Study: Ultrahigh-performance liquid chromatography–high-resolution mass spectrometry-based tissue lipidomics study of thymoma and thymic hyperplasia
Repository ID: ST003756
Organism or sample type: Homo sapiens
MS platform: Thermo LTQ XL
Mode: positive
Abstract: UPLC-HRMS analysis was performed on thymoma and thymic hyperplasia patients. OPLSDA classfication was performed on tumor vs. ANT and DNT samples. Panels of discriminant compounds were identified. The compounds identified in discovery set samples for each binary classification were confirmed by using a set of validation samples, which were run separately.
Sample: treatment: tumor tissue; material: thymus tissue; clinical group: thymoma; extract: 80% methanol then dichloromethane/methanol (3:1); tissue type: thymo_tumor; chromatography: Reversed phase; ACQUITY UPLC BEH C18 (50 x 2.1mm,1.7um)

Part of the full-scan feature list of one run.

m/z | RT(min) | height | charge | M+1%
1059.638 | 0.96 | 1.4e4 | - | -
552.303 | 0.96 | 1.2e4 | - | -
606.373 | 0.96 | 8.9e3 | - | -
600.285 | 0.96 | 8.6e3 | - | -
504.340 | 0.96 | 7.7e3 | - | -
625.586 | 0.96 | 6.8e3 | - | -
720.442 | 0.96 | 5.5e3 | - | -
620.390 | 0.98 | 7.5e4 | 1 | 26
326.305 | 0.98 | 6.2e4 | 1 | 19
636.385 | 0.98 | 4.4e4 | 1 | 36
570.455 | 0.98 | 3.5e4 | - | -
666.431 | 0.98 | 3.5e4 | - | -
614.481 | 0.98 | 2.4e4 | 1 | 42
450.317 | 0.98 | 2.3e4 | - | -
690.431 | 0.98 | 1.6e4 | 1 | 41
648.384 | 0.98 | 1.5e4 | 1 | 55
518.321 | 0.98 | 1.5e4 | - | -
1051.668 | 0.98 | 1.1e4 | - | -
716.446 | 0.98 | 9.5e3 | - | -
452.393 | 0.98 | 8.9e3 | - | -
124.086 | 0.98 | 8.2e3 | - | -
746.457 | 0.98 | 8.2e3 | - | -
983.603 | 0.98 | 6.9e3 | - | -
622.405 | 0.99 | 6.4e4 | - | -
513.386 | 0.99 | 4.2e4 | 1 | 19
646.404 | 0.99 | 3.4e4 | - | -
704.446 | 0.99 | 3.1e4 | 1 | 39
468.328 | 0.99 | 2.9e4 | 1 | 34
1009.621 | 0.99 | 2.2e4 | 1 | 57
408.367 | 0.99 | 1.8e4 | - | -
975.638 | 0.99 | 1.7e4 | - | -
198.718 | 0.99 | 1.3e4 | - | -
622.369 | 0.99 | 1.1e4 | - | -
662.401 | 0.99 | 1.1e4 | - | -
624.384 | 0.99 | 1.1e4 | - | -
665.447 | 0.99 | 7.0e3 | - | -
894.531 | 0.99 | 6.7e3 | 1 | 86
430.406 | 0.99 | 5.2e3 | - | -
548.369 | 1.01 | 7.6e4 | 1 | 24
526.429 | 1.01 | 6.3e4 | 1 | 21
446.419 | 1.01 | 5.2e4 | 1 | 30
463.377 | 1.01 | 3.0e4 | 1 | 27
508.434 | 1.01 | 2.4e4 | - | -
959.606 | 1.01 | 2.0e4 | 1 | 60
580.358 | 1.01 | 1.9e4 | 1 | 35
435.369 | 1.01 | 1.4e4 | - | -
1001.650 | 1.01 | 1.2e4 | - | -
550.270 | 1.01 | 1.1e4 | - | -
634.404 | 1.01 | 1.1e4 | - | -
880.552 | 1.01 | 9.1e3 | - | -
445.366 | 1.01 | 7.5e3 | - | -
981.591 | 1.01 | 7.1e3 | - | -
688.415 | 1.01 | 6.5e3 | - | -
636.421 | 1.02 | 7.5e4 | 1 | 35
482.404 | 1.02 | 6.2e4 | 1 | 19
322.274 | 1.02 | 5.5e4 | 1 | 14
660.421 | 1.02 | 4.2e4 | 1 | 24
364.341 | 1.02 | 3.9e4 | - | -
350.305 | 1.02 | 3.5e4 | - | -
390.312 | 1.02 | 2.8e4 | - | -
312.362 | 1.02 | 1.9e4 | - | -
878.535 | 1.02 | 1.8e4 | 1 | 40
648.421 | 1.02 | 1.5e4 | 1 | 29
692.446 | 1.02 | 1.2e4 | - | -
198.715 | 1.02 | 1.1e4 | - | -
556.337 | 1.02 | 1.0e4 | - | -
319.283 | 1.02 | 1.0e4 | - | -
392.309 | 1.02 | 8.3e3 | - | -
876.520 | 1.02 | 8.1e3 | - | -
488.393 | 1.02 | 7.0e3 | - | -
672.421 | 1.02 | 6.6e3 | - | -
578.342 | 1.02 | 5.2e3 | - | -
198.721 | 1.02 | 5.1e3 | - | -
403.352 | 1.02 | 4.9e3 | - | -
326.378 | 1.04 | 4.7e4 | 1 | 15
401.409 | 1.04 | 2.9e4 | 1 | 25
275.258 | 1.04 | 2.3e4 | - | -
305.247 | 1.04 | 1.8e4 | - | -
730.463 | 1.04 | 1.1e4 | - | -
718.462 | 1.04 | 9.9e3 | - | -
804.601 | 1.04 | 6.7e3 | - | -
430.273 | 1.05 | 7.4e4 | 1 | 21
506.322 | 1.05 | 6.8e4 | 1 | 16
468.307 | 1.05 | 3.2e4 | 1 | 22
662.437 | 1.05 | 2.6e4 | 1 | 43
320.315 | 1.05 | 2.3e4 | - | -
580.395 | 1.05 | 1.1e4 | - | -
338.341 | 1.05 | 9.7e3 | - | -
716.548 | 1.05 | 9.4e3 | - | -
678.454 | 1.05 | 8.9e3 | 3 | 121
284.221 | 1.05 | 7.9e3 | - | -
384.309 | 1.05 | 6.0e3 | - | -
466.409 | 1.05 | 6.0e3 | - | -
966.016 | 1.05 | 4.7e3 | - | -
394.352 | 1.07 | 6.5e4 | 1 | 17
559.518 | 1.07 | 6.0e4 | 1 | 37
484.304 | 1.07 | 5.6e4 | 1 | 20
297.290 | 1.07 | 4.3e4 | 1 | 14
429.367 | 1.07 | 3.6e4 | 1 | 14
649.103 | 1.07 | 1.3e4 | 3 | 68
694.426 | 1.07 | 1.2e4 | - | -
663.779 | 1.07 | 1.1e4 | 3 | 97
422.382 | 1.07 | 1.0e4 | - | -
537.147 | 1.07 | 9.1e3 | - | -
864.556 | 1.07 | 9.0e3 | 1 | 77
216.195 | 1.07 | 8.3e3 | - | -
760.575 | 1.07 | 7.0e3 | - | -
790.483 | 1.07 | 6.2e3 | - | -
986.651 | 1.07 | 5.6e3 | - | -
548.311 | 1.07 | 5.5e3 | - | -
601.333 | 1.07 | 5.0e3 | - | -
734.457 | 1.07 | 4.5e3 | - | -
350.326 | 1.09 | 7.3e4 | 1 | 11
467.278 | 1.09 | 6.9e4 | 1 | 23
482.359 | 1.09 | 6.9e4 | 1 | 19
495.413 | 1.09 | 2.3e4 | - | -
628.496 | 1.09 | 1.5e4 | 1 | 34
325.320 | 1.09 | 1.5e4 | - | -
860.524 | 1.09 | 1.3e4 | 1 | 45
502.351 | 1.09 | 1.3e4 | - | -
686.436 | 1.09 | 1.1e4 | - | -
672.523 | 1.09 | 1.0e4 | - | -
474.319 | 1.09 | 1.0e4 | - | -
964.637 | 1.09 | 9.7e3 | 2 | 86
536.368 | 1.09 | 7.4e3 | - | -
388.392 | 1.09 | 6.8e3 | - | -
414.393 | 1.09 | 5.5e3 | - | -
624.349 | 1.09 | 4.3e3 | - | -
508.374 | 1.10 | 6.4e4 | 1 | 22
808.567 | 1.10 | 5.2e4 | 1 | 41
676.452 | 1.10 | 4.2e4 | 1 | 21
678.432 | 1.10 | 2.3e4 | 1 | 25
942.625 | 1.10 | 1.8e4 | 2 | 67
378.357 | 1.10 | 1.6e4 | - | -
824.561 | 1.10 | 1.3e4 | 1 | 39
606.410 | 1.10 | 9.9e3 | 1 | 43
619.753 | 1.10 | 9.7e3 | 3 | 82
711.502 | 1.10 | 8.3e3 | - | -
634.427 | 1.10 | 8.2e3 | 3 | 115
438.296 | 1.10 | 7.3e3 | - | -
457.292 | 1.10 | 6.3e3 | - | -
364.357 | 1.10 | 5.9e3 | - | -
232.190 | 1.10 | 5.3e3 | - | -
458.325 | 1.10 | 5.0e3 | - | -
649.444 | 1.10 | 5.0e3 | 3 | 115
462.274 | 1.10 | 4.8e3 | - | -
845.532 | 1.10 | 4.2e3 | - | -
428.372 | 1.12 | 6.1e4 | - | -
532.338 | 1.12 | 3.4e4 | - | -
526.312 | 1.12 | 3.0e4 | 1 | 24
920.611 | 1.12 | 2.2e4 | 2 | 104
540.445 | 1.12 | 2.1e4 | 1 | 29
846.545 | 1.12 | 2.0e4 | - | -
427.424 | 1.12 | 1.9e4 | - | -
584.471 | 1.12 | 1.7e4 | - | -
376.317 | 1.12 | 1.6e4 | - | -
676.416 | 1.12 | 1.5e4 | - | -
103.122 | 1.12 | 1.5e4 | - | -
806.551 | 1.12 | 1.4e4 | 1 | 53
848.561 | 1.12 | 1.3e4 | 1 | 46
862.541 | 1.12 | 1.3e4 | 1 | 63
834.584 | 1.12 | 1.2e4 | 1 | 60
667.477 | 1.12 | 1.1e4 | - | -
198.715 | 1.12 | 9.6e3 | - | -
652.379 | 1.12 | 8.7e3 | - | -
688.452 | 1.12 | 8.4e3 | - | -
689.489 | 1.12 | 8.2e3 | - | -
574.408 | 1.12 | 7.8e3 | - | -
822.547 | 1.12 | 6.9e3 | 1 | 67
306.300 | 1.12 | 6.3e3 | - | -
486.356 | 1.12 | 6.1e3 | - | -
820.530 | 1.12 | 6.0e3 | - | -
772.472 | 1.12 | 5.0e3 | - | -
240.180 | 1.12 | 4.7e3 | - | -
212.200 | 1.12 | 4.4e3 | - | -
477.346 | 1.13 | 6.0e4 | 1 | 32
270.315 | 1.13 | 5.8e4 | 1 | 13
496.419 | 1.13 | 2.7e4 | 1 | 19
898.598 | 1.13 | 2.5e4 | 2 | 116
532.397 | 1.13 | 9.4e3 | 1 | 43
700.451 | 1.13 | 7.3e3 | - | -
504.367 | 1.13 | 6.8e3 | - | -
554.438 | 1.13 | 6.5e3 | - | -
732.441 | 1.13 | 6.1e3 | - | -
842.515 | 1.13 | 5.7e3 | - | -
273.253 | 1.13 | 5.1e3 | - | -
886.540 | 1.13 | 4.9e3 | - | -
221.059 | 1.13 | 4.7e3 | - | -
418.388 | 1.13 | 4.5e3 | - | -
720.480 | 1.13 | 4.4e3 | - | -
638.400 | 1.15 | 4.6e4 | 1 | 26
436.341 | 1.15 | 4.1e4 | 1 | 24
876.585 | 1.15 | 3.0e4 | 2 | 103
116.143 | 1.15 | 2.3e4 | - | -
429.403 | 1.15 | 2.2e4 | - | -
637.415 | 1.15 | 1.2e4 | - | -
623.450 | 1.15 | 9.9e3 | - | -
645.463 | 1.15 | 9.4e3 | 2 | 77
844.529 | 1.15 | 8.1e3 | - | -
354.311 | 1.17 | 4.7e4 | 1 | 17
854.572 | 1.17 | 3.7e4 | 2 | 116
452.393 | 1.17 | 2.4e4 | 1 | 27
372.346 | 1.17 | 2.3e4 | 1 | 16
103.111 | 1.17 | 1.9e4 | - | -
558.353 | 1.17 | 1.4e4 | 1 | 42
399.368 | 1.17 | 1.1e4 | - | -
833.560 | 1.17 | 1.1e4 | - | -
847.549 | 1.17 | 9.7e3 | - | -
601.437 | 1.17 | 9.4e3 | 2 | 104
363.309 | 1.17 | 8.4e3 | - | -
734.494 | 1.17 | 8.2e3 | - | -
702.467 | 1.17 | 8.1e3 | - | -
122.125 | 1.17 | 4.7e3 | - | -
832.560 | 1.18 | 3.1e4 | 2 | 101
408.367 | 1.18 | 2.4e4 | 1 | 23
422.346 | 1.18 | 1.4e4 | - | -
804.535 | 1.18 | 1.0e4 | 1 | 47
324.216 | 1.18 | 7.7e3 | - | -
596.354 | 1.18 | 7.4e3 | - | -
579.424 | 1.18 | 6.8e3 | - | -
719.466 | 1.18 | 4.3e3 | - | -
474.356 | 1.20 | 6.4e4 | 1 | 23
502.387 | 1.20 | 5.7e4 | 1 | 22
488.336 | 1.20 | 5.5e4 | 1 | 18
810.546 | 1.20 | 3.1e4 | 2 | 82
397.236 | 1.20 | 1.8e4 | - | -
511.517 | 1.20 | 1.1e4 | - | -
393.205 | 1.20 | 1.0e4 | - | -
412.283 | 1.20 | 9.4e3 | - | -
680.447 | 1.20 | 7.6e3 | - | -
524.349 | 1.20 | 6.2e3 | - | -
367.225 | 1.20 | 5.7e3 | - | -
265.008 | 1.20 | 5.5e3 | - | -
439.319 | 1.20 | 5.3e3 | - | -
384.252 | 1.20 | 5.0e3 | - | -
557.411 | 1.22 | 8.7e3 | - | -
270.242 | 1.22 | 6.3e3 | - | -
273.289 | 1.22 | 6.1e3 | - | -
493.291 | 1.22 | 5.9e3 | - | -
457.329 | 1.22 | 4.7e3 | - | -
476.215 | 1.22 | 4.4e3 | - | -
448.184 | 1.23 | 4.3e4 | - | -
788.534 | 1.23 | 2.3e4 | 2 | 84
230.247 | 1.23 | 2.2e4 | - | -
371.100 | 1.23 | 2.0e4 | - | -
732.477 | 1.23 | 1.3e4 | 1 | 39
458.304 | 1.23 | 1.2e4 | - | -
227.212 | 1.23 | 1.1e4 | - | -
226.180 | 1.23 | 7.9e3 | - | -
398.434 | 1.23 | 5.5e3 | - | -
228.201 | 1.23 | 5.3e3 | - | -
274.267 | 1.23 | 5.1e3 | - | -
274.281 | 1.23 | 4.9e3 | - | -
482.150 | 1.23 | 4.6e3 | - | -
428.408 | 1.25 | 3.7e4 | 1 | 20
327.336 | 1.25 | 2.8e4 | 1 | 18
550.385 | 1.25 | 2.7e4 | 1 | 27
664.416 | 1.25 | 2.2e4 | 1 | 24
256.227 | 1.25 | 1.5e4 | - | -
694.463 | 1.25 | 1.4e4 | - | -
530.382 | 1.25 | 1.0e4 | - | -
411.251 | 1.25 | 7.8e3 | - | -
366.230 | 1.25 | 7.7e3 | - | -
258.279 | 1.25 | 7.6e3 | - | -
198.711 | 1.25 | 6.2e3 | - | -
535.398 | 1.25 | 6.0e3 | - | -
532.226 | 1.25 | 5.4e3 | - | -
444.361 | 1.25 | 5.1e3 | - | -
236.167 | 1.25 | 4.7e3 | - | -
1008.735 | 1.25 | 4.4e3 | - | -
917.782 | 1.27 | 2.9e4 | 1 | 57
580.358 | 1.27 | 2.3e4 | 1 | 34
272.222 | 1.27 | 2.0e4 | - | -
502.351 | 1.27 | 1.6e4 | 1 | 28
648.421 | 1.27 | 1.5e4 | 1 | 38
766.520 | 1.27 | 1.5e4 | 2 | 76
674.436 | 1.27 | 1.4e4 | 1 | 34
374.301 | 1.27 | 7.0e3 | - | -
506.355 | 1.27 | 6.5e3 | - | -
524.396 | 1.27 | 4.8e3 | - | -
682.517 | 1.28 | 2.3e4 | 1 | 39
585.531 | 1.28 | 1.0e4 | 1 | 34
437.192 | 1.28 | 9.0e3 | - | -
508.338 | 1.30 | 5.4e4 | 1 | 26
634.536 | 1.30 | 1.7e4 | 1 | 33
650.400 | 1.30 | 9.4e3 | - | -
191.143 | 1.30 | 6.5e3 | - | -
924.577 | 1.30 | 5.5e3 | - | -
770.492 | 1.30 | 5.2e3 | - | -
348.310 | 1.32 | 7.8e4 | 1 | 13
401.247 | 1.32 | 5.3e4 | 1 | 16
173.132 | 1.32 | 3.8e4 | - | -
707.500 | 1.32 | 3.4e4 | 1 | 43
688.452 | 1.32 | 3.2e4 | 1 | 36
424.281 | 1.32 | 2.9e4 | 1 | 14
690.530 | 1.32 | 2.8e4 | - | -
966.788 | 1.32 | 2.7e4 | 1 | 40
105.042 | 1.32 | 2.2e4 | - | -
828.535 | 1.32 | 2.1e4 | 1 | 45
227.164 | 1.32 | 2.0e4 | - | -
745.510 | 1.32 | 1.4e4 | 1 | 36
683.539 | 1.32 | 1.1e4 | - | -
209.153 | 1.32 | 1.1e4 | - | -
163.148 | 1.32 | 1.1e4 | - | -
906.568 | 1.32 | 1.0e4 | 1 | 44
534.353 | 1.32 | 9.0e3 | - | -
622.370 | 1.32 | 8.2e3 | - | -
612.553 | 1.32 | 7.7e3 | - | -
922.563 | 1.32 | 7.3e3 | 1 | 46
313.273 | 1.32 | 6.4e3 | - | -
406.327 | 1.32 | 6.2e3 | - | -
706.503 | 1.32 | 5.8e3 | - | -
892.588 | 1.32 | 5.5e3 | - | -
122.080 | 1.32 | 5.5e3 | - | -
181.158 | 1.32 | 5.1e3 | - | -
397.272 | 1.32 | 5.1e3 | - | -
696.505 | 1.32 | 4.9e3 | - | -
916.751 | 1.32 | 4.7e3 | - | -
429.338 | 1.32 | 4.7e3 | - | -
1198.021 | 1.32 | 4.6e3 | - | -
133.105 | 1.32 | 4.6e3 | - | -
801.484 | 1.32 | 4.5e3 | - | -
664.453 | 1.33 | 5.2e4 | 1 | 22
686.571 | 1.33 | 4.4e4 | 1 | 42
549.316 | 1.33 | 3.2e4 | 1 | 29
461.304 | 1.33 | 3.1e4 | 1 | 16
364.341 | 1.33 | 2.6e4 | - | -
608.390 | 1.33 | 1.7e4 | 1 | 32
830.551 | 1.33 | 1.6e4 | 1 | 55
331.283 | 1.33 | 1.4e4 | - | -
415.235 | 1.33 | 1.4e4 | - | -
744.507 | 1.33 | 1.2e4 | 2 | 75
667.596 | 1.33 | 1.0e4 | 1 | 43
722.494 | 1.33 | 8.7e3 | 2 | 80
888.556 | 1.33 | 8.7e3 | - | -
872.561 | 1.33 | 8.1e3 | - | -
308.294 | 1.33 | 7.7e3 | - | -
294.278 | 1.33 | 6.9e3 | - | -
385.349 | 1.33 | 6.9e3 | - | -
447.251 | 1.33 | 6.6e3 | - | -
812.539 | 1.33 | 6.2e3 | - | -
565.290 | 1.33 | 6.1e3 | - | -
920.686 | 1.33 | 5.0e3 | - | -
527.335 | 1.35 | 6.4e4 | 1 | 24
426.311 | 1.35 | 3.0e4 | 1 | 25
904.550 | 1.35 | 8.2e3 | 1 | 69
876.658 | 1.35 | 7.8e3 | - | -
296.294 | 1.35 | 6.9e3 | - | -
854.551 | 1.35 | 6.8e3 | 1 | 56
538.384 | 1.35 | 6.2e3 | - | -
786.524 | 1.35 | 5.5e3 | 1 | 52
239.149 | 1.35 | 4.5e3 | - | -
474.319 | 1.35 | 4.1e3 | - | -
714.602 | 1.37 | 3.0e4 | 1 | 32
535.225 | 1.37 | 8.3e3 | - | -
713.605 | 1.37 | 5.3e3 | - | -
488.372 | 1.38 | 4.4e4 | 1 | 23
320.315 | 1.38 | 2.0e4 | - | -
832.632 | 1.38 | 7.2e3 | 1 | 45
690.467 | 1.38 | 7.0e3 | 1 | 56
835.583 | 1.38 | 4.3e3 | - | -
700.482 | 1.40 | 7.7e3 | 2 | 97
646.405 | 1.40 | 5.4e3 | 1 | 43
316.308 | 1.40 | 5.0e3 | - | -
889.560 | 1.40 | 4.7e3 | - | -
170.066 | 1.40 | 4.5e3 | - | -
615.580 | 1.42 | 1.2e4 | 1 | 35
813.568 | 1.42 | 6.9e3 | 2 | 61
788.606 | 1.42 | 6.5e3 | 1 | 53
656.224 | 1.43 | 4.9e4 | 1 | 31
606.507 | 1.43 | 2.4e4 | 1 | 35
429.403 | 1.43 | 2.3e4 | 1 | 22
558.434 | 1.43 | 5.9e3 | - | -
413.408 | 1.43 | 5.5e3 | - | -
470.361 | 1.43 | 5.5e3 | - | -
351.336 | 1.45 | 3.3e4 | 1 | 14
426.465 | 1.45 | 8.9e3 | 1 | 22
744.580 | 1.45 | 7.2e3 | 1 | 43
151.061 | 1.45 | 7.0e3 | - | -
792.059 | 1.45 | 5.9e3 | - | -
667.610 | 1.45 | 5.5e3 | - | -
425.303 | 1.45 | 4.8e3 | - | -
379.367 | 1.47 | 6.9e4 | 1 | 13
510.390 | 1.47 | 2.2e4 | 1 | 20
500.465 | 1.47 | 7.7e3 | - | -
890.572 | 1.47 | 7.6e3 | - | -
769.544 | 1.47 | 6.1e3 | 2 | 130
747.532 | 1.49 | 8.1e3 | 2 | 74
852.592 | 1.49 | 6.6e3 | - | -
143.154 | 1.51 | 1.0e4 | - | -
466.327 | 1.51 | 8.4e3 | - | -
632.521 | 1.51 | 7.7e3 | 1 | 51
700.554 | 1.51 | 6.9e3 | 1 | 34
714.466 | 1.51 | 5.2e3 | 1 | 50
145.169 | 1.52 | 7.5e4 | 1 | 4
436.341 | 1.52 | 5.0e4 | - | -
836.598 | 1.52 | 2.9e4 | 1 | 42
130.158 | 1.52 | 2.8e4 | - | -
725.518 | 1.52 | 1.5e4 | 2 | 87
240.180 | 1.52 | 7.2e3 | - | -
